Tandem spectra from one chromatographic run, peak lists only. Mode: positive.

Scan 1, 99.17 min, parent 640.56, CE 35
249.10 -- 6, 265.24 -- 6
282.24 -- 89, 333.42 -- 72
334.76 -- 4, 335.45 -- 36
370.46 -- 6, 371.19 -- 8
372.39 -- 8, 388.15 -- 5
389.35 -- 29, 390.21 -- 32
406.84 -- 19, 407.93 -- 12
440.39 -- 4, 545.52 -- 4
576.88 -- 5, 581.13 -- 5
591.27 -- 16, 594.69 -- 100
598.35 -- 6, 604.82 -- 5
611.79 -- 11, 612.72 -- 11
621.17 -- 14, 622.40 -- 48
623.29 -- 6, 640.51 -- 4

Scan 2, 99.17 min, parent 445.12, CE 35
152.95 -- 8, 160.28 -- 6
164.18 -- 8, 191.01 -- 25
192.04 -- 15, 207.01 -- 12
262.20 -- 5, 273.33 -- 5
277.24 -- 8, 278.99 -- 10
322.78 -- 8, 333.15 -- 8
341.10 -- 16, 343.18 -- 9
347.40 -- 7, 361.42 -- 13
385.56 -- 6, 389.10 -- 11
394.92 -- 18, 395.86 -- 11
398.66 -- 18, 407.06 -- 10
409.34 -- 6, 416.71 -- 12
426.29 -- 32, 427.36 -- 56
429.07 -- 100, 430.10 -- 7

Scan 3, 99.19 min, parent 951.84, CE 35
347.33 -- 2, 431.13 -- 7
432.07 -- 8, 446.95 -- 2
633.58 -- 2, 653.80 -- 2
697.97 -- 12, 698.80 -- 11
701.60 -- 5, 727.07 -- 3
766.75 -- 3, 774.99 -- 2
922.84 -- 8, 934.74 -- 11
935.63 -- 14, 936.86 -- 100

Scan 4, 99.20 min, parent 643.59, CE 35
308.36 -- 9, 335.37 -- 100
336.43 -- 32, 337.41 -- 3
372.07 -- 2, 481.35 -- 2
597.60 -- 4, 607.58 -- 2
612.35 -- 2, 625.40 -- 8
626.58 -- 2

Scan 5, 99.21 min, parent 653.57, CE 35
186.98 -- 9, 190.74 -- 5
201.01 -- 19, 215.08 -- 16
219.04 -- 11, 265.44 -- 7
289.34 -- 5, 315.10 -- 5
323.21 -- 10, 333.26 -- 10
341.25 -- 12, 351.02 -- 9
355.34 -- 20, 369.30 -- 7
371.29 -- 9, 383.27 -- 73
384.26 -- 6, 389.41 -- 21
401.15 -- 33, 407.06 -- 5
415.08 -- 8, 418.91 -- 8
439.27 -- 10, 453.23 -- 8
599.65 -- 6, 634.57 -- 8
635.56 -- 100, 636.69 -- 15

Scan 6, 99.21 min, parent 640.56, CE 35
199.14 -- 3, 247.21 -- 3
265.19 -- 8, 279.19 -- 3
282.31 -- 100, 283.29 -- 6
308.37 -- 7, 333.42 -- 50
334.57 -- 4, 335.40 -- 26
370.25 -- 7, 371.14 -- 5
372.29 -- 8, 388.17 -- 4
389.30 -- 20, 390.32 -- 36
406.74 -- 13, 407.93 -- 17
468.22 -- 3, 594.56 -- 89
596.30 -- 3, 604.01 -- 3
609.18 -- 5, 611.42 -- 8
612.41 -- 10, 621.41 -- 26
622.50 -- 50, 623.34 -- 6

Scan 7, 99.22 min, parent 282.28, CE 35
94.86 -- 6, 96.91 -- 4
108.82 -- 8, 121.01 -- 3
122.90 -- 5, 124.99 -- 3
128.98 -- 3, 133.06 -- 4
135.01 -- 7, 136.00 -- 5
136.97 -- 3, 138.07 -- 3
143.00 -- 4, 149.07 -- 6
150.08 -- 6, 151.01 -- 4
163.04 -- 5, 164.04 -- 5
177.06 -- 7, 178.07 -- 4
192.19 -- 4, 199.03 -- 3
213.20 -- 4, 247.36 -- 16
248.22 -- 83, 265.14 -- 26
266.14 -- 100, 266.97 -- 12

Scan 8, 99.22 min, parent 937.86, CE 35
281.22 -- 10, 396.43 -- 8
415.02 -- 34, 417.43 -- 94
418.32 -- 33, 429.67 -- 9
431.25 -- 72, 432.06 -- 7
434.29 -- 12, 435.14 -- 49
448.91 -- 11, 450.51 -- 9
521.19 -- 7, 643.73 -- 11
664.64 -- 9, 669.90 -- 33
685.33 -- 100, 690.51 -- 12
751.72 -- 9, 780.36 -- 9
826.88 -- 19, 853.35 -- 21
863.55 -- 9, 892.31 -- 14
900.53 -- 7, 918.08 -- 12
920.30 -- 18, 921.29 -- 80

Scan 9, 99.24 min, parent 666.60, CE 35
253.09 -- 14, 283.93 -- 15
311.35 -- 68, 334.78 -- 9
337.26 -- 19, 371.39 -- 11
387.33 -- 13, 389.33 -- 36
406.69 -- 10, 417.67 -- 9
507.16 -- 19, 520.14 -- 10
573.44 -- 10, 582.32 -- 11
597.09 -- 16, 600.72 -- 11
607.29 -- 14, 618.25 -- 19
621.31 -- 30, 622.51 -- 21
623.54 -- 20, 624.42 -- 24
625.61 -- 27, 631.03 -- 29
639.71 -- 24, 649.40 -- 100
650.46 -- 10, 666.40 -- 10

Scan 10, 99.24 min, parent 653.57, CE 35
201.00 -- 9, 205.18 -- 6
215.09 -- 10, 218.89 -- 8
221.11 -- 5, 229.09 -- 8
232.98 -- 5, 243.02 -- 12
261.08 -- 8, 265.22 -- 9
280.84 -- 6, 313.08 -- 9
331.33 -- 6, 333.33 -- 12
341.16 -- 8, 355.26 -- 13
371.40 -- 6, 383.29 -- 85
389.30 -- 19, 401.17 -- 27
403.28 -- 5, 406.85 -- 5
443.50 -- 9, 579.36 -- 5
599.49 -- 6, 604.54 -- 6
616.92 -- 5, 635.48 -- 100

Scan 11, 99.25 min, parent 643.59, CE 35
205.47 -- 7, 220.90 -- 6
255.93 -- 8, 294.53 -- 5
308.40 -- 7, 309.48 -- 12
312.15 -- 7, 315.12 -- 5
323.22 -- 14, 335.40 -- 100
336.49 -- 86, 337.49 -- 65
367.35 -- 8, 371.34 -- 5
372.93 -- 9, 413.23 -- 6
415.24 -- 9, 469.10 -- 6
489.32 -- 9, 523.31 -- 6
536.84 -- 9, 563.31 -- 15
570.13 -- 6, 595.05 -- 6
600.93 -- 6, 608.38 -- 5
626.73 -- 60, 627.42 -- 27

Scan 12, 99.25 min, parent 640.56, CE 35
205.12 -- 4, 247.21 -- 6
265.35 -- 7, 282.26 -- 82
283.20 -- 3, 306.19 -- 3
310.20 -- 4, 333.36 -- 52
335.41 -- 27, 369.27 -- 6
371.37 -- 15, 372.38 -- 15
374.47 -- 4, 387.03 -- 5
388.14 -- 7, 389.21 -- 28
390.24 -- 27, 406.71 -- 12
407.99 -- 27, 531.16 -- 5
576.97 -- 6, 594.64 -- 100
604.41 -- 10, 611.42 -- 7
612.49 -- 17, 621.96 -- 43
622.69 -- 22, 623.43 -- 3

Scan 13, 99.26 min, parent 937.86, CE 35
310.25 -- 10, 322.21 -- 15
343.20 -- 15, 345.13 -- 9
354.32 -- 9, 362.51 -- 10
403.18 -- 27, 417.13 -- 100
431.07 -- 47, 435.15 -- 25
483.43 -- 9, 512.42 -- 17
545.87 -- 8, 644.53 -- 9
671.29 -- 6, 685.20 -- 13
735.16 -- 11, 777.61 -- 11
796.78 -- 16, 805.55 -- 7
835.65 -- 7, 863.66 -- 19
877.98 -- 14, 891.78 -- 19
904.57 -- 11, 919.49 -- 18
920.14 -- 27, 937.78 -- 53

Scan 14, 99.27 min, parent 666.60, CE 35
294.29 -- 8, 295.97 -- 10
310.95 -- 20, 311.57 -- 16
367.46 -- 9, 369.12 -- 12
389.50 -- 9, 407.01 -- 9
415.16 -- 35, 417.42 -- 12
433.05 -- 9, 434.79 -- 12
447.35 -- 12, 453.49 -- 13
469.28 -- 16, 529.34 -- 14
559.96 -- 11, 573.60 -- 9
591.73 -- 9, 605.42 -- 11
609.63 -- 42, 618.36 -- 9
621.33 -- 12, 637.32 -- 9
639.62 -- 42, 649.11 -- 100
649.88 -- 61, 650.82 -- 9

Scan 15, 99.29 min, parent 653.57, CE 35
191.09 -- 5, 200.95 -- 5
205.03 -- 7, 214.87 -- 9
218.91 -- 10, 229.01 -- 8
247.18 -- 9, 297.36 -- 5
333.30 -- 9, 355.18 -- 14
369.24 -- 19, 371.26 -- 10
373.06 -- 7, 383.25 -- 72
388.75 -- 11, 389.43 -- 19
393.24 -- 6, 401.11 -- 16
403.48 -- 10, 406.80 -- 6
439.10 -- 8, 565.24 -- 6
597.49 -- 8, 599.49 -- 11
617.77 -- 5, 634.91 -- 36
635.54 -- 100, 636.47 -- 10

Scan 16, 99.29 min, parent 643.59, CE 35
227.23 -- 4, 247.40 -- 6
265.13 -- 9, 300.94 -- 9
307.44 -- 3, 308.19 -- 4
310.54 -- 6, 335.39 -- 76
336.35 -- 100, 337.34 -- 22
338.33 -- 5, 359.51 -- 3
379.17 -- 6, 387.12 -- 3
405.21 -- 3, 456.90 -- 4
459.41 -- 6, 505.09 -- 4
522.90 -- 5, 567.16 -- 4
571.22 -- 5, 572.09 -- 4
577.00 -- 8, 598.57 -- 4
600.51 -- 5, 626.25 -- 25
627.18 -- 38, 628.90 -- 5

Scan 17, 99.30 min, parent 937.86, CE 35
408.06 -- 9, 415.12 -- 9
417.19 -- 27, 429.46 -- 8
431.11 -- 46, 454.11 -- 17
458.06 -- 9, 507.42 -- 9
581.38 -- 21, 609.54 -- 17
629.75 -- 13, 675.63 -- 13
684.47 -- 34, 685.35 -- 10
686.02 -- 10, 711.36 -- 8
723.31 -- 26, 727.94 -- 11
834.60 -- 17, 838.36 -- 9
867.54 -- 32, 877.55 -- 22
879.65 -- 21, 910.02 -- 13
918.86 -- 25, 919.47 -- 23
922.00 -- 23, 937.83 -- 100

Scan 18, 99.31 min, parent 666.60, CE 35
211.25 -- 6, 311.36 -- 43
312.47 -- 17, 313.19 -- 8
347.20 -- 9, 369.43 -- 8
375.31 -- 10, 406.79 -- 18
415.42 -- 14, 417.32 -- 15
439.42 -- 7, 463.32 -- 8
485.23 -- 12, 504.34 -- 9
508.98 -- 6, 552.41 -- 6
560.63 -- 10, 573.64 -- 11
590.41 -- 12, 599.63 -- 9
617.46 -- 18, 618.27 -- 9
620.99 -- 7, 631.37 -- 14
635.56 -- 15, 640.56 -- 12
643.73 -- 12, 649.53 -- 100

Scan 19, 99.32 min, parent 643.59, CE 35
209.03 -- 5, 235.93 -- 4
275.31 -- 4, 280.98 -- 5
294.39 -- 4, 308.38 -- 7
309.39 -- 26, 331.04 -- 7
335.37 -- 100, 336.35 -- 100
337.35 -- 29, 339.40 -- 5
341.31 -- 4, 355.17 -- 10
369.26 -- 7, 371.53 -- 6
429.37 -- 4, 523.19 -- 12
544.18 -- 4, 577.11 -- 9
583.78 -- 5, 595.51 -- 6
598.50 -- 7, 599.71 -- 4
608.83 -- 6, 613.20 -- 10
626.51 -- 28, 627.34 -- 38

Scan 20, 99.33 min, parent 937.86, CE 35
301.22 -- 16, 415.26 -- 6
416.98 -- 100, 431.05 -- 42
433.39 -- 13, 435.03 -- 25
509.52 -- 8, 568.15 -- 6
605.72 -- 8, 655.47 -- 21
669.27 -- 12, 685.86 -- 13
745.74 -- 9, 751.59 -- 9
775.29 -- 6, 791.38 -- 7
811.77 -- 9, 817.54 -- 11
845.65 -- 7, 878.76 -- 9
891.33 -- 13, 893.68 -- 14
896.02 -- 32, 901.86 -- 8
903.22 -- 11, 919.83 -- 31
936.22 -- 18, 937.53 -- 42

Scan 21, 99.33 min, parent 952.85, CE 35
349.21 -- 3, 430.96 -- 9
431.91 -- 3, 435.48 -- 3
447.61 -- 4, 449.12 -- 3
465.33 -- 3, 517.14 -- 3
578.70 -- 2, 665.09 -- 3
682.34 -- 6, 684.21 -- 2
698.58 -- 12, 701.56 -- 7
702.32 -- 10, 769.70 -- 3
891.78 -- 2, 893.48 -- 2
918.56 -- 6, 923.44 -- 2
934.75 -- 21, 935.89 -- 28
936.79 -- 100, 952.80 -- 5

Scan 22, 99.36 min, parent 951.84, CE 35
431.15 -- 13, 451.28 -- 4
488.93 -- 5, 517.35 -- 2
603.35 -- 3, 639.49 -- 4
669.41 -- 3, 681.13 -- 5
683.17 -- 10, 683.84 -- 4
697.40 -- 19, 698.10 -- 5
701.29 -- 12, 757.16 -- 3
769.18 -- 2, 774.49 -- 3
789.05 -- 4, 858.99 -- 2
915.84 -- 2, 933.55 -- 12
934.26 -- 3, 935.17 -- 30
935.86 -- 100, 951.74 -- 8

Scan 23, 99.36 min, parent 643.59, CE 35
209.08 -- 14, 248.93 -- 8
277.35 -- 13, 296.24 -- 9
311.19 -- 13, 335.52 -- 33
336.58 -- 53, 337.59 -- 77
338.41 -- 32, 350.18 -- 12
374.15 -- 17, 460.33 -- 12
490.77 -- 25, 492.24 -- 9
549.06 -- 8, 565.63 -- 10
574.57 -- 13, 585.42 -- 10
595.98 -- 10, 598.90 -- 17
599.70 -- 20, 602.11 -- 19
604.45 -- 9, 609.21 -- 27
610.00 -- 17, 617.40 -- 19
627.44 -- 100, 628.18 -- 52

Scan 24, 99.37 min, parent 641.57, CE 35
206.10 -- 4, 247.34 -- 4
265.28 -- 7, 282.19 -- 20
283.27 -- 26, 308.40 -- 12
333.30 -- 36, 334.54 -- 23
335.42 -- 100, 336.51 -- 5
344.13 -- 3, 367.11 -- 4
371.16 -- 5, 373.30 -- 6
389.06 -- 12, 390.27 -- 14
391.29 -- 18, 407.09 -- 4
459.11 -- 5, 483.38 -- 3
567.43 -- 5, 595.00 -- 8
595.67 -- 43, 597.42 -- 3
613.63 -- 5, 619.32 -- 4
623.26 -- 26, 641.57 -- 7

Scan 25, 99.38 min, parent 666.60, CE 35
283.29 -- 41, 311.29 -- 45
312.08 -- 21, 314.03 -- 28
327.17 -- 18, 329.30 -- 12
343.43 -- 15, 405.79 -- 13
415.08 -- 19, 417.50 -- 24
451.13 -- 27, 483.59 -- 15
498.65 -- 15, 557.61 -- 10
583.64 -- 23, 593.50 -- 10
595.56 -- 11, 601.41 -- 46
605.09 -- 15, 619.23 -- 31
622.75 -- 41, 623.35 -- 11
624.24 -- 11, 633.29 -- 19
637.17 -- 28, 649.23 -- 21
650.48 -- 100, 651.37 -- 71

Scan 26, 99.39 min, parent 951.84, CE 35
431.17 -- 16, 433.00 -- 6
449.23 -- 10, 505.93 -- 5
529.24 -- 2, 601.51 -- 3
607.24 -- 2, 641.60 -- 4
683.14 -- 11, 685.16 -- 4
697.55 -- 18, 701.24 -- 14
717.75 -- 3, 755.30 -- 4
846.79 -- 2, 885.79 -- 4
888.49 -- 2, 891.66 -- 4
892.49 -- 5, 905.53 -- 3
909.28 -- 3, 915.35 -- 2
925.64 -- 3, 933.47 -- 25
934.16 -- 6, 935.27 -- 16
935.87 -- 100, 951.50 -- 17

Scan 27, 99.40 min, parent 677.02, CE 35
229.06 -- 23, 243.11 -- 30
274.07 -- 17, 308.65 -- 19
309.26 -- 22, 349.44 -- 27
381.38 -- 25, 408.46 -- 17
451.57 -- 20, 487.52 -- 23
496.34 -- 27, 505.33 -- 21
520.16 -- 23, 554.91 -- 36
563.37 -- 26, 597.09 -- 17
609.15 -- 62, 614.65 -- 17
617.65 -- 49, 619.47 -- 47
627.02 -- 37, 627.80 -- 47
628.60 -- 18, 630.76 -- 17
640.18 -- 21, 645.53 -- 17
658.38 -- 100, 659.36 -- 66

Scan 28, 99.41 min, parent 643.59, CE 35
307.35 -- 18, 308.31 -- 12
309.16 -- 22, 310.20 -- 7
310.83 -- 9, 325.28 -- 11
335.46 -- 64, 336.41 -- 44
337.46 -- 78, 338.40 -- 17
354.14 -- 22, 361.26 -- 12
374.31 -- 8, 391.11 -- 15
409.21 -- 10, 432.18 -- 8
437.30 -- 12, 496.67 -- 7
503.49 -- 13, 506.25 -- 9
515.23 -- 19, 536.30 -- 10
546.96 -- 9, 578.19 -- 11
609.66 -- 33, 617.64 -- 16
627.50 -- 100, 628.20 -- 44

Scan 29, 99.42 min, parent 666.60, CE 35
216.88 -- 12, 263.19 -- 6
290.98 -- 7, 311.29 -- 45
312.10 -- 13, 338.16 -- 6
417.21 -- 9, 419.23 -- 8
421.52 -- 8, 478.35 -- 7
563.62 -- 10, 564.34 -- 15
583.87 -- 6, 590.38 -- 9
595.03 -- 6, 598.11 -- 9
601.54 -- 10, 611.51 -- 13
615.47 -- 17, 619.16 -- 12
621.03 -- 6, 622.41 -- 17
632.67 -- 18, 636.69 -- 7
637.80 -- 6, 650.51 -- 100
651.17 -- 71, 659.44 -- 13

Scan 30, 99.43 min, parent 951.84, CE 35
381.26 -- 2, 426.76 -- 2
430.93 -- 14, 447.05 -- 2
477.71 -- 2, 483.55 -- 3
621.46 -- 2, 657.79 -- 4
685.37 -- 3, 697.55 -- 5
701.32 -- 9, 883.90 -- 4
907.36 -- 3, 919.30 -- 2
933.86 -- 26, 935.82 -- 100
951.78 -- 10

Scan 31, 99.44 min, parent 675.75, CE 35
304.31 -- 7, 329.36 -- 6
339.33 -- 6, 362.18 -- 8
368.62 -- 8, 391.50 -- 6
398.30 -- 6, 419.17 -- 7
428.26 -- 10, 441.52 -- 6
449.54 -- 8, 465.44 -- 6
471.72 -- 8, 478.63 -- 7
517.41 -- 7, 518.26 -- 6
520.47 -- 6, 558.91 -- 6
578.11 -- 6, 601.33 -- 10
608.28 -- 11, 613.30 -- 13
615.00 -- 7, 616.03 -- 11
618.44 -- 12, 630.72 -- 6
657.36 -- 100, 675.77 -- 17

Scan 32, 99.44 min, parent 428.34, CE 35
156.16 -- 10, 184.93 -- 17
203.94 -- 11, 206.14 -- 12
270.05 -- 10, 303.41 -- 21
317.26 -- 15, 325.27 -- 15
326.38 -- 12, 341.03 -- 33
353.98 -- 28, 364.79 -- 17
370.49 -- 12, 371.23 -- 12
372.29 -- 15, 378.52 -- 10
379.17 -- 52, 382.04 -- 14
385.37 -- 12, 386.56 -- 64
387.43 -- 11, 392.28 -- 30
397.13 -- 85, 404.82 -- 14
410.22 -- 100, 411.11 -- 22
412.05 -- 29, 414.30 -- 11

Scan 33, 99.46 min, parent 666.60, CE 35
282.81 -- 15, 311.42 -- 72
312.47 -- 31, 330.87 -- 13
339.17 -- 13, 343.20 -- 23
349.53 -- 14, 384.33 -- 34
416.40 -- 41, 417.25 -- 24
561.71 -- 15, 578.48 -- 22
584.94 -- 30, 594.15 -- 12
601.46 -- 21, 608.46 -- 12
611.28 -- 14, 619.44 -- 52
622.53 -- 68, 627.23 -- 12
633.32 -- 21, 634.53 -- 16
637.13 -- 43, 640.41 -- 24
645.72 -- 21, 650.64 -- 100
651.30 -- 91, 653.36 -- 15

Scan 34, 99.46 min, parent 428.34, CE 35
203.27 -- 16, 213.22 -- 9
228.33 -- 9, 245.05 -- 25
253.99 -- 11, 273.38 -- 11
274.21 -- 11, 279.17 -- 26
297.32 -- 11, 297.99 -- 9
311.16 -- 20, 313.38 -- 11
319.05 -- 10, 336.25 -- 30
339.42 -- 28, 361.12 -- 12
368.30 -- 22, 370.33 -- 10
379.20 -- 57, 386.29 -- 39
387.19 -- 21, 392.23 -- 9
396.41 -- 14, 397.20 -- 100
409.65 -- 17, 410.50 -- 78
411.51 -- 21, 414.29 -- 13

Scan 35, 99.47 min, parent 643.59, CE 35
263.17 -- 21, 270.40 -- 10
279.05 -- 12, 309.38 -- 13
335.42 -- 100, 336.42 -- 90
337.42 -- 79, 338.47 -- 16
371.45 -- 12, 373.07 -- 16
402.86 -- 12, 455.46 -- 11
466.95 -- 10, 495.99 -- 12
501.26 -- 13, 515.33 -- 17
551.38 -- 13, 554.55 -- 14
578.49 -- 11, 587.44 -- 10
592.04 -- 19, 597.38 -- 11
601.29 -- 24, 610.00 -- 16
614.36 -- 40, 622.63 -- 18
627.31 -- 68, 628.28 -- 38

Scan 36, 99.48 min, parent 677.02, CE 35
192.06 -- 17, 205.06 -- 14
275.32 -- 22, 282.90 -- 18
304.15 -- 14, 323.40 -- 17
369.40 -- 11, 393.53 -- 18
394.29 -- 20, 427.13 -- 11
511.53 -- 16, 544.73 -- 18
563.48 -- 16, 567.21 -- 11
612.81 -- 13, 616.57 -- 17
617.57 -- 18, 619.59 -- 12
627.18 -- 11, 629.36 -- 31
631.18 -- 26, 633.12 -- 12
640.52 -- 16, 641.17 -- 12
644.83 -- 13, 658.37 -- 96
659.22 -- 100, 659.87 -- 11

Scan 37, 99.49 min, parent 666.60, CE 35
254.43 -- 23, 260.51 -- 11
311.33 -- 95, 359.43 -- 19
379.22 -- 20, 388.73 -- 10
396.52 -- 17, 442.52 -- 10
506.33 -- 11, 553.39 -- 11
559.93 -- 18, 563.45 -- 11
584.47 -- 10, 590.17 -- 8
599.56 -- 46, 603.49 -- 20
608.28 -- 15, 617.30 -- 45
620.02 -- 15, 620.85 -- 11
625.49 -- 36, 630.53 -- 8
634.46 -- 11, 643.05 -- 9
647.78 -- 32, 648.57 -- 100
649.30 -- 46, 651.73 -- 15

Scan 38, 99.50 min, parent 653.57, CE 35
188.06 -- 10, 201.00 -- 33
204.97 -- 17, 215.17 -- 15
219.04 -- 18, 265.24 -- 12
299.32 -- 10, 315.28 -- 10
333.33 -- 17, 354.62 -- 12
355.29 -- 29, 369.12 -- 15
371.28 -- 20, 373.27 -- 18
383.26 -- 100, 384.29 -- 98
389.11 -- 21, 390.28 -- 15
401.10 -- 40, 406.75 -- 21
418.56 -- 16, 587.44 -- 17
596.80 -- 12, 605.04 -- 11
623.57 -- 13, 635.93 -- 23
636.54 -- 84, 637.32 -- 23

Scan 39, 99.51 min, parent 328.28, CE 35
228.18 -- 2, 249.18 -- 2
250.22 -- 5, 282.22 -- 100
310.18 -- 70

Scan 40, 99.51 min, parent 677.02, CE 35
250.90 -- 22, 261.05 -- 18
307.47 -- 20, 317.25 -- 21
325.35 -- 24, 437.31 -- 20
442.35 -- 18, 445.20 -- 19
489.43 -- 86, 491.22 -- 31
511.42 -- 24, 515.58 -- 26
520.76 -- 39, 536.64 -- 21
561.41 -- 28, 579.55 -- 28
581.32 -- 26, 587.20 -- 22
591.82 -- 29, 601.22 -- 33
610.75 -- 19, 630.84 -- 23
631.71 -- 36, 640.50 -- 49
641.48 -- 34, 658.31 -- 80
659.26 -- 100, 676.86 -- 22

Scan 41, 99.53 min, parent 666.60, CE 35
222.81 -- 5, 309.18 -- 13
311.29 -- 85, 354.47 -- 4
368.47 -- 4, 379.36 -- 4
388.11 -- 6, 413.63 -- 8
470.93 -- 6, 480.47 -- 10
503.30 -- 5, 504.28 -- 6
505.58 -- 6, 535.44 -- 6
539.32 -- 5, 554.15 -- 19
557.35 -- 7, 559.63 -- 8
592.35 -- 9, 598.94 -- 12
610.35 -- 15, 617.31 -- 47
625.41 -- 7, 631.27 -- 7
637.89 -- 6, 648.21 -- 100
649.33 -- 32, 666.66 -- 8

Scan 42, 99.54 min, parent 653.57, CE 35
186.97 -- 9, 200.91 -- 9
205.10 -- 7, 215.03 -- 14
218.76 -- 8, 243.17 -- 9
263.24 -- 9, 299.34 -- 7
327.20 -- 6, 333.41 -- 12
350.86 -- 9, 355.10 -- 13
370.58 -- 12, 373.25 -- 8
383.27 -- 65, 384.33 -- 39
389.15 -- 19, 390.35 -- 13
401.22 -- 24, 402.34 -- 13
439.26 -- 7, 444.45 -- 7
587.30 -- 12, 597.97 -- 6
605.34 -- 6, 618.48 -- 6
636.27 -- 100, 637.23 -- 21

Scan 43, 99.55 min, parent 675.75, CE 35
272.84 -- 11, 277.33 -- 18
285.09 -- 10, 361.33 -- 8
376.51 -- 11, 389.26 -- 8
396.92 -- 10, 412.33 -- 9
417.70 -- 29, 440.20 -- 15
459.23 -- 12, 509.71 -- 11
527.44 -- 10, 536.31 -- 15
539.04 -- 9, 584.25 -- 9
599.70 -- 8, 604.22 -- 9
605.04 -- 11, 613.88 -- 9
615.70 -- 14, 617.24 -- 17
629.33 -- 25, 639.16 -- 56
640.27 -- 14, 644.08 -- 9
657.43 -- 100, 658.21 -- 16

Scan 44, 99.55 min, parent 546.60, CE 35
294.36 -- 10, 296.27 -- 100
297.28 -- 16, 313.44 -- 2
373.06 -- 2, 443.30 -- 2
486.48 -- 3, 497.02 -- 3
514.90 -- 3, 519.54 -- 2
528.43 -- 7, 529.21 -- 8
546.69 -- 9

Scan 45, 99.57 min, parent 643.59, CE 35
308.29 -- 9, 333.38 -- 4
335.31 -- 100, 336.33 -- 41
597.57 -- 3, 612.27 -- 2
625.49 -- 7

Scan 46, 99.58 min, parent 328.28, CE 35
228.03 -- 3, 249.22 -- 2
250.06 -- 3, 282.18 -- 100
310.15 -- 56

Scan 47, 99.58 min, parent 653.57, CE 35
186.99 -- 12, 190.94 -- 11
200.96 -- 24, 215.00 -- 9
218.85 -- 12, 229.14 -- 12
243.35 -- 11, 265.08 -- 9
299.09 -- 12, 313.19 -- 11
327.24 -- 14, 333.20 -- 23
355.23 -- 24, 369.30 -- 26
372.18 -- 11, 373.36 -- 9
383.29 -- 100, 384.38 -- 47
385.30 -- 21, 389.12 -- 11
390.32 -- 20, 401.23 -- 23
604.97 -- 13, 612.88 -- 10
623.09 -- 20, 635.79 -- 19
636.44 -- 71, 637.28 -- 16

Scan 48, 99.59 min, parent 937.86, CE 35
340.73 -- 4, 371.07 -- 13
417.06 -- 100, 418.18 -- 9
428.85 -- 8, 431.06 -- 72
432.72 -- 5, 435.24 -- 37
451.33 -- 7, 459.45 -- 13
472.20 -- 4, 543.27 -- 9
573.29 -- 5, 649.55 -- 11
654.63 -- 7, 669.13 -- 29
683.41 -- 5, 685.45 -- 6
686.90 -- 4, 693.92 -- 12
763.19 -- 8, 780.31 -- 6
793.46 -- 7, 819.05 -- 22
869.44 -- 7, 880.57 -- 15
892.81 -- 6, 908.09 -- 13

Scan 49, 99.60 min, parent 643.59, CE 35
284.32 -- 4, 308.32 -- 10
335.37 -- 100, 336.39 -- 31
337.27 -- 2, 576.49 -- 4
596.06 -- 3, 597.63 -- 3
625.39 -- 7, 626.37 -- 3

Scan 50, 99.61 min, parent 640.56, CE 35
221.26 -- 2, 247.35 -- 5
265.30 -- 5, 282.16 -- 89
283.14 -- 4, 308.20 -- 3
310.35 -- 3, 311.15 -- 3
333.32 -- 21, 335.30 -- 12
341.01 -- 3, 369.33 -- 4
370.22 -- 3, 371.26 -- 9
372.10 -- 5, 388.23 -- 2
389.26 -- 21, 390.26 -- 32
391.63 -- 4, 406.29 -- 3
407.52 -- 14, 500.48 -- 3
573.49 -- 3, 591.20 -- 11
594.62 -- 100, 612.49 -- 19
621.91 -- 24, 622.57 -- 24

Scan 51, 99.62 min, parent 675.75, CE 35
266.22 -- 7, 291.50 -- 6
297.21 -- 9, 347.33 -- 9
355.42 -- 5, 363.58 -- 5
365.32 -- 5, 377.36 -- 6
393.35 -- 6, 419.12 -- 5
447.61 -- 10, 479.65 -- 6
491.59 -- 5, 542.96 -- 6
579.85 -- 5, 590.44 -- 5
599.33 -- 17, 609.37 -- 10
621.52 -- 9, 626.48 -- 10
632.08 -- 6, 634.41 -- 7
640.06 -- 8, 648.71 -- 9
657.44 -- 100, 658.25 -- 25
658.90 -- 9, 676.00 -- 8

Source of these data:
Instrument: LTQ-FT (Thermo Fisher Scientific)
This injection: a blank or control run
Title: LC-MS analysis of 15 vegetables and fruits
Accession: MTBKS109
